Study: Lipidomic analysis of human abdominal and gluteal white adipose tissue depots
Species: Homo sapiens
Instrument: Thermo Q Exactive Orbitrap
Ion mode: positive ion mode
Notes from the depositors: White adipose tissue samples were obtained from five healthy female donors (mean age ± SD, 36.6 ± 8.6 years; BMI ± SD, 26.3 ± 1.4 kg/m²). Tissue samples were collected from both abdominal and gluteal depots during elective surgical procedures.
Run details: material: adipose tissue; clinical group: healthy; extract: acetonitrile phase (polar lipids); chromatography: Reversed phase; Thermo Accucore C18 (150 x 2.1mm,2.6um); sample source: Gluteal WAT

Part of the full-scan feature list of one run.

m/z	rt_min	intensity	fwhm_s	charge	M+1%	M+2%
538.819	33.30	4.8e4	57	-	-	-
381.899	33.30	4.0e4	49	-	-	-
284.939	33.30	4.0e4	66	-	-	-
593.379	33.30	3.8e4	49	-	-	-
376.821	33.30	2.8e4	60	-	-	-
659.752	33.35	3.2e4	71	-	-	-
628.740	33.35	2.7e4	74	-	-	-
530.889	33.35	2.3e4	33	-	-	-
332.942	33.35	1.9e4	16	-	-	-
443.871	33.35	1.6e4	16	-	-	-
371.866	33.35	1.5e4	22	-	-	-
326.986	33.39	5.7e4	68	-	-	-
645.077	33.39	3.6e4	79	-	-	-
456.945	33.39	3.4e4	60	-	-	-
652.247	33.39	3.3e4	68	3	62	-
600.788	33.39	3.0e4	35	-	-	-
280.994	33.39	2.8e4	49	-	-	-
315.909	33.39	2.5e4	77	-	-	-
351.987	33.39	2.5e4	38	-	-	-
316.929	33.39	2.2e4	60	-	-	-
394.974	33.39	2.1e4	46	-	-	-
668.776	33.39	2.1e4	52	-	-	-
463.891	33.39	2.0e4	41	-	-	-
286.202	33.39	1.6e4	19	-	-	-
742.719	33.39	1.6e4	11	-	-	-
292.943	33.44	3.5e4	57	-	-	-
370.916	33.44	2.9e4	74	-	-	-
436.880	33.44	2.2e4	30	-	-	-
264.968	33.44	2.2e4	74	-	-	-
758.759	33.44	2.2e4	74	-	-	-
437.913	33.44	2.2e4	55	-	-	-
260.002	33.44	2.0e4	44	-	-	-
296.875	33.44	1.9e4	47	-	-	-
257.978	33.44	1.9e4	33	-	-	-
447.784	33.44	1.7e4	41	-	-	-
735.465	33.44	1.7e4	30	-	-	-
419.896	33.44	1.6e4	19	-	-	-
464.875	33.48	6.7e4	71	-	-	-
357.956	33.48	3.1e4	55	-	-	-
527.835	33.48	2.5e4	52	-	-	-
379.938	33.48	2.0e4	49	-	-	-
519.905	33.48	1.9e4	33	-	-	-
287.242	33.48	1.9e4	63	-	-	-
752.674	33.53	3.0e4	82	-	-	-
376.872	33.53	2.9e4	60	-	-	-
325.918	33.53	2.7e4	60	-	-	-
279.033	33.53	2.6e4	68	-	-	-
599.381	33.53	2.6e4	19	-	-	-
616.767	33.53	2.5e4	52	-	-	-
318.192	33.53	1.5e4	16	-	-	-
348.933	33.57	3.5e4	82	-	-	-
292.987	33.57	2.5e4	76	-	-	-
484.895	33.57	2.4e4	71	-	-	-
436.930	33.57	2.1e4	47	-	-	-
744.070	33.57	1.6e4	36	-	-	-
384.297	33.57	1.6e4	30	-	-	-
684.754	33.62	2.8e4	60	-	-	-
459.848	33.62	2.3e4	47	-	-	-
344.208	33.62	1.7e4	22	-	-	-
546.866	33.66	3.2e4	66	-	-	-
454.293	33.66	2.3e4	109	-	-	-
743.869	33.66	2.2e4	16	-	-	-
752.742	33.66	2.2e4	49	-	-	-
622.729	33.66	2.0e4	25	-	-	-
278.854	33.66	1.8e4	41	-	-	-
472.922	33.71	4.5e4	66	-	-	-
504.819	33.71	2.1e4	49	-	-	-
540.910	33.71	2.0e4	33	-	-	-
436.343	33.71	1.9e4	19	-	-	-
526.847	33.71	1.7e4	25	-	-	-
340.260	33.71	1.7e4	52	-	-	-
318.228	33.71	1.6e4	16	-	-	-
331.210	33.71	1.5e4	14	-	-	-
486.809	33.75	3.1e4	85	-	-	-
678.798	33.75	2.9e4	87	-	-	-
542.824	33.75	2.2e4	57	-	-	-
432.239	33.75	2.1e4	60	-	-	-
445.961	33.80	2.5e4	52	-	-	-
358.260	33.80	2.2e4	74	-	-	-
746.786	33.80	2.0e4	55	-	-	-
610.811	33.85	3.2e4	76	-	-	-
298.202	33.89	1.6e4	33	-	-	-
639.775	33.94	1.9e4	30	-	-	-
496.824	33.98	2.2e4	79	-	-	-
470.823	33.98	2.2e4	70	-	-	-
311.259	33.98	2.1e4	38	-	-	-
297.207	33.98	2.0e4	30	-	-	-
419.883	33.98	1.9e4	27	-	-	-
521.383	33.98	1.4e4	25	-	-	-
440.318	34.03	1.9e4	25	-	-	-
818.577	34.03	1.9e4	30	-	-	-
651.337	34.03	1.8e4	60	-	-	-
518.434	34.03	1.7e4	27	-	-	-
656.584	34.08	1.9e4	44	-	-	-
352.898	34.08	1.7e4	11	-	-	-
306.873	34.12	2.2e4	55	-	-	-
343.249	34.12	1.8e4	85	-	-	-
319.225	34.12	1.6e4	44	-	-	-
421.292	34.17	1.9e4	27	-	-	-
346.223	34.17	1.7e4	73	-	-	-
